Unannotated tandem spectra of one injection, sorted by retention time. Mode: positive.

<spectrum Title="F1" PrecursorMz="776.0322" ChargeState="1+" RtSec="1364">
<productMz>86.041 142.064 183.994 354.787 355.175 359.015 385.770 387.114 402.830 428.852 443.785 470.798 485.813 512.907 516.870 518.173 544.951 580.951 593.973 608.012 717.664 718.066</productMz>
<intensity>15 28 100 26 47 42 14 31 14 65 26 34 19 57 24 17 34 50 22 31 12 32</intensity>
</spectrum>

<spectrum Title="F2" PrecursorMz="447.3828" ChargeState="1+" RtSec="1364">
<productMz>57.003 71.027 72.982 83.033 85.113 91.047 99.068 123.142 148.990 151.071 164.854 166.971 227.047 278.963 335.085 343.000 358.788 359.198 360.073 360.963 405.451 429.439</productMz>
<intensity>18 20 13 4 17 9 7 4 100 4 5 15 4 4 4 6 4 6 4 42 4 11</intensity>
</spectrum>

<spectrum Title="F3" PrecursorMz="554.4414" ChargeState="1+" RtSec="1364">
<productMz>82.977 95.041 124.958 133.016 148.989 191.121 207.113 209.110 222.993 227.018 238.940 243.160 285.062 313.227 314.099 340.279 354.990 441.143 442.342 454.404 498.406 519.388</productMz>
<intensity>25 47 37 42 29 25 32 59 64 26 36 48 38 47 58 24 46 46 100 23 56 28</intensity>
</spectrum>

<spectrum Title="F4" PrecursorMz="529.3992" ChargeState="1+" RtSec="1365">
<productMz>86.071 102.119 184.049 258.021 346.381 417.261 473.460 511.487 529.393</productMz>
<intensity>5 2 100 3 3 3 7 18 62</intensity>
</spectrum>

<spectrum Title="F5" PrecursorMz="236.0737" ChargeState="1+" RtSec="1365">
<productMz>55.894 56.949 57.992 58.927 77.028 81.025 95.040 102.048 104.025 105.099 106.994 108.971 133.133 135.095 141.011 142.959 158.954 176.039 179.018 180.055 208.169 219.031</productMz>
<intensity>13 31 14 3 9 4 49 3 19 11 4 3 9 6 58 5 5 3 12 29 6 100</intensity>
</spectrum>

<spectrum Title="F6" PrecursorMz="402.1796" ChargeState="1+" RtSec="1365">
<productMz>91.042 99.066 100.118 149.011 167.014 167.881 171.171 221.009 222.095 225.061 226.019 226.928 238.804 239.233 240.084 291.048 295.203 296.139 299.799 300.239 314.127 347.143</productMz>
<intensity>15 62 25 22 21 14 22 30 50 89 88 15 25 30 65 15 26 100 20 22 15 16</intensity>
</spectrum>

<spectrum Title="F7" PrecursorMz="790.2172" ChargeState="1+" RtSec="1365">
<productMz>71.027 86.033 104.084 184.063 185.053 229.843 230.198 230.774 231.199 773.222</productMz>
<intensity>2 2 4 44 7 2 95 6 100 2</intensity>
</spectrum>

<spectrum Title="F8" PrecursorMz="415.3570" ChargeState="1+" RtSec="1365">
<productMz>57.038 71.050 97.018 111.004 119.040 120.070 123.069 129.066 135.127 151.029 152.043 165.006 177.073 178.136 191.079 192.009 202.096 205.111 206.175 346.023</productMz>
<intensity>3 3 3 3 100 60 3 2 4 32 11 3 8 6 9 6 3 5 6 4</intensity>
</spectrum>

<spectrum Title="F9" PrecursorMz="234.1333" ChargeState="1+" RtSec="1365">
<productMz>42.905 54.956 56.937 68.984 70.956 80.948 82.985 89.020 95.084 99.001 100.977 111.020 117.015 129.057 147.015 155.009 173.094 188.031 199.024 206.114 217.155 218.991</productMz>
<intensity>9 19 18 6 12 5 13 5 6 11 12 63 5 15 5 86 97 6 9 5 100 6</intensity>
</spectrum>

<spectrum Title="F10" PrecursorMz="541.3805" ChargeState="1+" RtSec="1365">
<productMz>86.034 101.104 104.067 146.976 184.060 243.045 259.027 270.990 373.051 374.238 429.330 430.313 483.238 485.310 486.341 486.960 507.417</productMz>
<intensity>2 2 10 3 3 7 4 3 5 6 25 88 13 12 100 2 6</intensity>
</spectrum>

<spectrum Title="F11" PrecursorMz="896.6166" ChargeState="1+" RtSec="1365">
<productMz>86.104 124.958 184.083 427.217 433.217 450.405 539.292 713.665 837.528</productMz>
<intensity>12 3 100 6 7 3 18 3 11</intensity>
</spectrum>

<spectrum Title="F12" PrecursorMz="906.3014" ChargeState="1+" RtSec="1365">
<productMz>80.997 86.093 114.086 124.114 142.023 184.118 221.054 225.037 227.038 238.978 285.097 288.974 299.134 310.223 341.083 350.931 354.987 359.082 429.113 590.122 690.215 723.554</productMz>
<intensity>32 13 28 18 56 81 36 38 13 23 19 17 70 16 18 14 100 63 72 35 18 14</intensity>
</spectrum>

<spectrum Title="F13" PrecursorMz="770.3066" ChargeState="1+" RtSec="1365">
<productMz>81.074 83.107 85.062 86.084 95.051 97.053 108.996 123.125 147.003 162.977 165.043 184.128 185.097 186.090 267.261 314.354 328.168 490.316 504.140 646.418 711.322 734.417</productMz>
<intensity>9 5 6 5 16 6 8 4 7 4 5 86 11 4 9 100 10 5 7 14 21 4</intensity>
</spectrum>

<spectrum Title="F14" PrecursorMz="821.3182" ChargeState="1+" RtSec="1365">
<productMz>86.123 95.084 96.954 109.081 123.025 124.951 146.942 184.055 240.130 247.027 266.136 489.949 522.175 533.944 589.963 638.515 694.509 743.931 744.301 753.490 762.503 786.108</productMz>
<intensity>11 9 12 10 9 13 14 100 9 9 11 9 24 12 12 61 25 9 24 34 23 24</intensity>
</spectrum>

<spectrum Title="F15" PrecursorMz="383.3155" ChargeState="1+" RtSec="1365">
<productMz>56.937 67.012 71.002 81.011 83.074 85.035 95.033 97.116 107.056 109.062 111.130 113.026 123.087 136.997 159.125 163.080 173.051 175.167 197.023 213.085 327.163 365.408</productMz>
<intensity>95 79 71 47 26 68 100 47 22 54 25 61 44 23 22 30 25 24 23 27 42 32</intensity>
</spectrum>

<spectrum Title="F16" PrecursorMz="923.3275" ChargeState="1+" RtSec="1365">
<productMz>103.924 110.962 124.962 142.048 183.992 202.007 327.005 371.013 469.099 510.829 519.017 522.931 590.136 620.583 634.919 637.182 641.210 663.386 694.743 753.595 827.600 893.361</productMz>
<intensity>18 19 23 100 19 31 23 26 31 17 21 21 26 25 21 22 28 39 26 30 24 24</intensity>
</spectrum>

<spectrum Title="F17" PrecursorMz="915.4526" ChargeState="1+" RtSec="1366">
<productMz>146.810 156.988 184.074 217.151 219.032 224.994 229.041 270.780 309.011 313.182 320.975 367.091 368.963 469.425 469.900 470.852 489.565 507.941 524.828 645.543 674.104 742.181</productMz>
<intensity>9 9 12 11 6 6 7 6 11 16 10 8 9 100 17 6 7 8 8 6 6 8</intensity>
</spectrum>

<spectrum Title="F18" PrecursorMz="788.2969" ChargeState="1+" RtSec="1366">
<productMz>71.077 81.021 85.065 86.085 95.116 97.109 109.049 123.058 184.072 185.038 267.219 292.122 310.321 504.047 647.671 770.331</productMz>
<intensity>3 3 3 4 6 4 4 2 51 4 100 2 39 3 3 3</intensity>
</spectrum>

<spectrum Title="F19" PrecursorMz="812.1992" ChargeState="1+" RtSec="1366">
<productMz>86.006 95.053 109.135 146.914 183.973 184.859 185.198 267.970 314.319 363.165 434.134 450.311 462.282 478.284 547.557 569.370 607.695 629.575 693.551 752.700 753.374 753.726</productMz>
<intensity>17 7 6 14 100 8 10 9 8 6 10 16 10 8 6 16 6 37 16 11 23 28</intensity>
</spectrum>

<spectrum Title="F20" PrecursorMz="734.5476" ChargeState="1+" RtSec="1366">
<productMz>86.112 87.076 183.981 185.060 186.075 187.085</productMz>
<intensity>4 3 100 39 48 13</intensity>
</spectrum>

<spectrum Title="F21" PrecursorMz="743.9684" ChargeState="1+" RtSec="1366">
<productMz>83.099 86.111 183.953 185.084 240.304 356.693 384.655 412.886 453.873 454.804 469.899 489.789 490.198 496.794 497.237 511.872 525.892 534.079 538.899 578.971 620.640 621.064</productMz>
<intensity>14 9 100 18 13 9 12 27 9 35 21 25 18 43 9 56 15 12 63 7 45 31</intensity>
</spectrum>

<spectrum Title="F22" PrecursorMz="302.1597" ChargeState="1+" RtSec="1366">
<productMz>54.914 56.942 70.990 81.021 93.054 94.992 98.991 102.076 105.073 109.084 113.045 121.045 123.103 141.129 162.053 163.061 202.061 213.040</productMz>
<intensity>7 4 4 3 3 4 100 10 3 2 3 2 3 3 2 3 4 12</intensity>
</spectrum>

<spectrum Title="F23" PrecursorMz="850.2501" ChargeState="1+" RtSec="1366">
<productMz>148.882 183.986 227.202 230.225 304.140 306.068 354.999 355.304 359.079 368.106 501.902 502.399 526.225 565.348 664.447 667.608 693.296 752.371 761.663 790.165 790.538 791.323</productMz>
<intensity>4 52 4 100 7 7 11 12 15 4 4 5 6 6 4 5 5 8 5 23 18 4</intensity>
</spectrum>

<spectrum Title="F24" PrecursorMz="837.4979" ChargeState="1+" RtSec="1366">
<productMz>86.053 146.973 184.048 185.055 465.365 524.311 547.495 569.506 577.489 654.622 693.498 694.145 752.606 753.626 778.598</productMz>
<intensity>17 27 21 5 3 3 26 83 3 6 73 3 100 2 2</intensity>
</spectrum>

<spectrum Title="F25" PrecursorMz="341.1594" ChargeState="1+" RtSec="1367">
<productMz>54.922 56.897 67.037 69.053 71.069 73.025 74.959 81.045 85.000 91.078 94.981 99.026 100.033 131.007 142.864 145.109 159.093 201.060 214.959 269.160 323.314 324.959</productMz>
<intensity>13 13 2 4 9 100 3 6 5 89 5 80 3 3 3 3 3 3 2 3 4 39</intensity>
</spectrum>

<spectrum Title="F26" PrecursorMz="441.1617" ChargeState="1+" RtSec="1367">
<productMz>54.968 57.076 69.009 81.062 83.082 95.057 97.093 99.080 109.073 135.132 153.029 159.052 180.981 199.116 203.116 265.220 315.157 341.407 352.153 370.678 381.297 385.162</productMz>
<intensity>4 11 9 7 7 14 5 100 6 8 5 18 8 6 6 10 14 7 42 4 19 12</intensity>
</spectrum>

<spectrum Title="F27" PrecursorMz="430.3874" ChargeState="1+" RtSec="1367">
<productMz>57.028 71.058 95.109 149.062 163.148 164.096 165.075 166.088 175.122 177.116 178.144 191.085 192.121 205.101 206.149 219.127 220.202 304.255 360.160 374.236 402.342 412.394</productMz>
<intensity>12 10 5 9 20 13 100 55 6 11 6 12 9 14 11 8 8 5 5 6 8 6</intensity>
</spectrum>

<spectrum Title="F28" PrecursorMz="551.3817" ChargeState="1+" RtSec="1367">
<productMz>86.088 149.010 149.965 167.065 167.962 221.081 222.095 225.011 226.024 227.068 239.042 240.093 282.104 295.021 296.096 299.029 300.049 369.047 370.085 439.110 492.321 495.345</productMz>
<intensity>8 34 10 17 12 72 51 46 33 12 100 60 8 21 27 30 34 19 50 10 71 22</intensity>
</spectrum>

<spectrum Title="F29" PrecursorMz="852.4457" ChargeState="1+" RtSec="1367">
<productMz>71.072 86.119 104.071 123.140 147.040 184.081 265.126 306.005 513.288 547.508 575.519 583.560 647.472 669.107 669.555 793.551</productMz>
<intensity>2 13 12 2 20 19 2 95 3 4 26 2 5 2 100 26</intensity>
</spectrum>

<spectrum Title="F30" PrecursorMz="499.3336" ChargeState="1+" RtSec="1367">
<productMz>104.136 184.052 184.972 186.085 387.056 387.368 443.332 444.065 481.307</productMz>
<intensity>3 3 3 2 17 14 100 2 3</intensity>
</spectrum>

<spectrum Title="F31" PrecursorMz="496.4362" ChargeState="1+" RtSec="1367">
<productMz>86.052 104.079 184.025 258.176 313.333 368.350 478.325</productMz>
<intensity>6 63 100 2 3 5 15</intensity>
</spectrum>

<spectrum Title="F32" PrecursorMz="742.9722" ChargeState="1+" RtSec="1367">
<productMz>82.971 86.084 147.047 184.006 399.876 401.221 411.970 426.761 452.916 453.679 495.749 496.830 510.780 511.119 538.013 576.916 577.770 586.246 619.693 620.061 621.316 700.981</productMz>
<intensity>4 10 13 100 4 3 5 5 3 14 19 5 9 4 12 5 5 5 30 11 3 4</intensity>
</spectrum>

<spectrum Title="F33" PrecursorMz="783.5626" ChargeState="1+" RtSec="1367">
<productMz>86.092 124.952 184.071 185.032 186.021 187.014</productMz>
<intensity>6 2 100 33 23 3</intensity>
</spectrum>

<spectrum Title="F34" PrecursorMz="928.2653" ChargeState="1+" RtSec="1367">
<productMz>148.986 223.053 224.997 284.933 286.039 286.970 298.814 300.782 301.107 343.045 355.060 356.072 357.034 357.976 358.375 359.054 360.001 360.921 362.009 429.071 430.148 431.102</productMz>
<intensity>14 20 20 16 23 27 11 14 15 12 48 25 100 24 11 49 27 57 11 22 15 27</intensity>
</spectrum>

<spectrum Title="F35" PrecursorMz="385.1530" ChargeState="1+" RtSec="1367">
<productMz>72.988 75.067 91.006 149.041 151.044 166.938 169.121 220.993 223.086 225.067 225.998 227.023 239.007 240.082 241.027 283.138 297.052 298.023 299.014 301.059 331.123 358.788</productMz>
<intensity>17 10 16 24 15 21 9 24 33 78 28 100 16 16 38 10 17 10 21 21 45 12</intensity>
</spectrum>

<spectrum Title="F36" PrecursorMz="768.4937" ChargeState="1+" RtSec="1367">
<productMz>124.909 146.900 162.864 184.009 185.006 548.601 586.493 645.587 710.528</productMz>
<intensity>2 7 18 100 12 4 4 21 32</intensity>
</spectrum>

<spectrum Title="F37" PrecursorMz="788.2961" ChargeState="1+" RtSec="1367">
<productMz>69.094 81.087 85.976 95.127 96.133 123.064 125.030 184.069 184.984 267.253 268.225 293.253 310.308 311.388 558.101 606.408 648.641 730.625</productMz>
<intensity>2 6 5 7 2 3 4 100 11 45 68 2 12 26 2 2 4 2</intensity>
</spectrum>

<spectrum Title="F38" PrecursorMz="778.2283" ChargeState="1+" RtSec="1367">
<productMz>72.950 142.077 146.963 184.047 185.086 222.963 285.044 298.924 354.976 358.972 371.048 429.187 512.924 573.512 595.374 595.713 719.509</productMz>
<intensity>4 2 7 100 3 4 6 9 21 8 3 6 3 4 9 5 6</intensity>
</spectrum>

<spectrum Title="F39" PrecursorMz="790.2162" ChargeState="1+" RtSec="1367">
<productMz>86.089 184.086 185.054 186.096 230.137 231.243 232.139 609.382</productMz>
<intensity>6 100 5 2 7 22 18 4</intensity>
</spectrum>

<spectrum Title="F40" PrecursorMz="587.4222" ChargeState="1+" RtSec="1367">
<productMz>109.022 197.211 235.059 291.069 347.136 397.253 398.365 403.378 439.286 441.072 441.470 457.447 459.052 475.203 485.357 513.250 514.409 527.430 531.397 543.745 569.473 570.297</productMz>
<intensity>6 5 6 27 100 6 6 23 5 18 13 7 6 11 7 11 14 5 24 6 21 15</intensity>
</spectrum>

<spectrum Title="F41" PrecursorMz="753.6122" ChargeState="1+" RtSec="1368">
<productMz>86.106 147.020 184.013 548.527 549.583 569.545 570.511 571.561 694.474 695.539</productMz>
<intensity>8 13 100 2 9 3 7 26 2 14</intensity>
</spectrum>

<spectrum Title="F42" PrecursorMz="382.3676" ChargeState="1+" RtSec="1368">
<productMz>67.003 69.009 69.933 82.056 83.050 85.059 95.124 96.063 98.067 101.034 106.986 109.082 110.147 114.922 121.102 122.135 135.168 142.055 149.148 266.281 354.730 364.363</productMz>
<intensity>20 51 15 28 33 20 51 26 28 12 11 32 30 12 19 12 19 10 14 29 100 19</intensity>
</spectrum>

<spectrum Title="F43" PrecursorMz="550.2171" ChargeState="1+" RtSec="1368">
<productMz>221.097 222.240 223.072 224.098 224.991 227.138 238.913 239.251 240.073 241.043 242.033 297.067 301.002 313.298 356.393 356.961 372.078 384.839 426.843 468.920 497.315 510.929</productMz>
<intensity>13 13 12 8 11 6 13 9 15 16 8 10 8 35 15 18 11 100 54 28 16 11</intensity>
</spectrum>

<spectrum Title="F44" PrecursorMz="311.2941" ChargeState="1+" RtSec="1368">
<productMz>54.978 56.995 68.958 73.088 81.029 83.120 84.995 91.072 97.083 101.022 109.127 111.152 123.031 125.138 209.098 220.995 225.026 227.029 238.957 255.095 293.225 311.297</productMz>
<intensity>3 14 11 19 3 8 3 17 9 3 4 3 2 3 3 74 39 10 100 3 5 37</intensity>
</spectrum>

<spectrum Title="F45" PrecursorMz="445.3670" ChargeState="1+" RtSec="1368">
<productMz>56.995 69.076 71.066 73.026 81.041 83.056 91.056 95.093 111.068 139.002 149.050 163.121 165.080 166.995 185.134 186.107 203.083 204.075 289.276 307.247 340.992 358.987</productMz>
<intensity>22 19 22 27 15 17 25 12 14 46 35 16 19 21 22 18 93 48 12 17 24 100</intensity>
</spectrum>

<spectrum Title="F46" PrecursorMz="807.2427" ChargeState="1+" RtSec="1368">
<productMz>86.102 183.995 185.013 186.054 230.195 231.164</productMz>
<intensity>4 100 20 8 5 4</intensity>
</spectrum>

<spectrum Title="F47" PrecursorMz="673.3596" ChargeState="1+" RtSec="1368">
<productMz>184.087 314.352 656.387 656.937</productMz>
<intensity>25 100 31 2</intensity>
</spectrum>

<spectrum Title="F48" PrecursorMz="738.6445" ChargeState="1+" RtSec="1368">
<productMz>86.097 184.045 184.995 186.019 681.428 722.619</productMz>
<intensity>4 100 29 11 3 3</intensity>
</spectrum>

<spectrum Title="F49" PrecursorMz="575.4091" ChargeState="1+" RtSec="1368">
<productMz>69.029 81.029 83.011 84.966 95.066 97.122 107.115 109.038 121.046 123.131 125.075 135.043 187.044 227.065 237.172 265.205 283.230 295.119 339.215 351.137 407.244 463.229</productMz>
<intensity>31 35 33 11 36 29 10 28 27 13 10 20 10 36 15 15 100 52 27 82 74 21</intensity>
</spectrum>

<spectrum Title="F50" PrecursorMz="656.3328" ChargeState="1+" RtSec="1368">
<productMz>184.069 314.382 315.300</productMz>
<intensity>3 43 100</intensity>
</spectrum>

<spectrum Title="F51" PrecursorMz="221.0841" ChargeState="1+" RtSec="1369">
<productMz>44.906 57.003 69.044 73.015 73.994 75.018 83.079 91.068 92.040 93.085 94.969 109.087 121.097 135.149 139.028 148.923 167.128 177.010 181.101 195.151 204.940 208.992</productMz>
<intensity>5 7 3 30 5 11 4 26 4 15 4 4 6 5 4 100 4 7 4 3 4 13</intensity>
</spectrum>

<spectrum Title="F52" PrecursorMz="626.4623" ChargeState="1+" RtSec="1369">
<productMz>66.990 68.959 71.059 79.006 81.070 83.055 91.006 93.088 95.121 97.094 105.081 109.073 119.066 121.157 133.088 149.078 203.160 225.011 239.120 339.305 340.288 433.392</productMz>
<intensity>34 27 21 21 50 27 33 23 60 21 20 31 31 26 24 18 18 26 33 89 100 70</intensity>
</spectrum>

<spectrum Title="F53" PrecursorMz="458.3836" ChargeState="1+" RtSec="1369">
<productMz>56.969 71.010 74.062 83.047 85.094 89.086 109.040 121.022 123.041 127.110 139.105 153.061 181.043 185.116 199.019 203.067 290.244 308.268 315.286 346.257 401.122 402.349</productMz>
<intensity>8 8 7 6 10 7 11 7 8 100 8 17 33 11 20 28 6 48 21 11 15 64</intensity>
</spectrum>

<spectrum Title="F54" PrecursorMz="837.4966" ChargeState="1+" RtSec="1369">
<productMz>86.115 146.972 184.019 184.892 287.983 300.107 427.125 469.428 548.398 548.797 552.326 569.490 570.428 570.919 655.625 693.435 694.531 753.536 754.009 785.659</productMz>
<intensity>17 23 42 2 2 2 2 3 8 3 2 6 73 4 6 5 60 100 9 3</intensity>
</spectrum>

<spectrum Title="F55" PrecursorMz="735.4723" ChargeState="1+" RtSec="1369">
<productMz>86.040 95.074 177.192 184.085 185.089 186.004 187.104 188.008 212.962 271.092 339.142 480.312 493.185 552.609 594.211 594.551 598.246 611.432 676.461</productMz>
<intensity>4 2 2 100 18 39 12 4 2 3 2 2 3 9 2 6 2 3 5</intensity>
</spectrum>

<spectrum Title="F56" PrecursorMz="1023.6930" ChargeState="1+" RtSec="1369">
<productMz>84.924 97.044 162.080 262.065 264.241 282.227 324.157 369.258 486.913 501.310 519.268 520.462 520.876 540.320 592.586 670.926 672.888 679.307 682.570 693.493 766.295 840.781</productMz>
<intensity>4 4 97 6 100 8 8 4 5 4 4 26 7 4 5 7 4 4 10 5 7 6</intensity>
</spectrum>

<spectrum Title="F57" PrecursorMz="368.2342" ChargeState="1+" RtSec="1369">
<productMz>56.949 58.941 70.995 81.022 83.940 84.956 95.105 100.994 102.042 137.040 159.175 193.109 197.108 198.085 256.235 284.266 297.150 306.140 311.279 312.097 350.250 353.182</productMz>
<intensity>18 13 8 5 5 5 7 100 23 5 5 5 35 37 6 7 5 6 41 24 11 58</intensity>
</spectrum>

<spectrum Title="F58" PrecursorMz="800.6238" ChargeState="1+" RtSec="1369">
<productMz>95.065 184.023 265.219 381.310 603.569 617.560 663.585</productMz>
<intensity>2 23 8 100 26 3 3</intensity>
</spectrum>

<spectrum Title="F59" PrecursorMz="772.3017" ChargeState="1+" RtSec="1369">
<productMz>68.906 73.928 83.026 86.062 97.067 111.135 149.052 166.837 184.047 221.096 225.053 239.061 268.309 294.093 295.160 299.070 314.258 315.203 369.052 490.034 533.790 534.182</productMz>
<intensity>7 5 8 8 6 7 12 5 100 17 17 22 19 4 11 10 5 5 10 68 17 10</intensity>
</spectrum>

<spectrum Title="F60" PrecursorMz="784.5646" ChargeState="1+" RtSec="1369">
<productMz>184.075 185.010 185.995 187.073 601.427 784.563</productMz>
<intensity>100 14 13 4 3 8</intensity>
</spectrum>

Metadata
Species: Homo sapiens
MS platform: Orbitrap Eclipse
Study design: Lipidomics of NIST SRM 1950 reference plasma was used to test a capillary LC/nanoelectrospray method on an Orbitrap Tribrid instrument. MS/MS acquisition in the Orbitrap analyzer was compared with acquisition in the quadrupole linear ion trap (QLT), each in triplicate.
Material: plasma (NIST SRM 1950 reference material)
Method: MS/MS in quadrupole linear ion trap
Dataset: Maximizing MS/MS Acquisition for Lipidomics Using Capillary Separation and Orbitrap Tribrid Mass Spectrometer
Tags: lipidomics, nanoLC, tribrid instrument
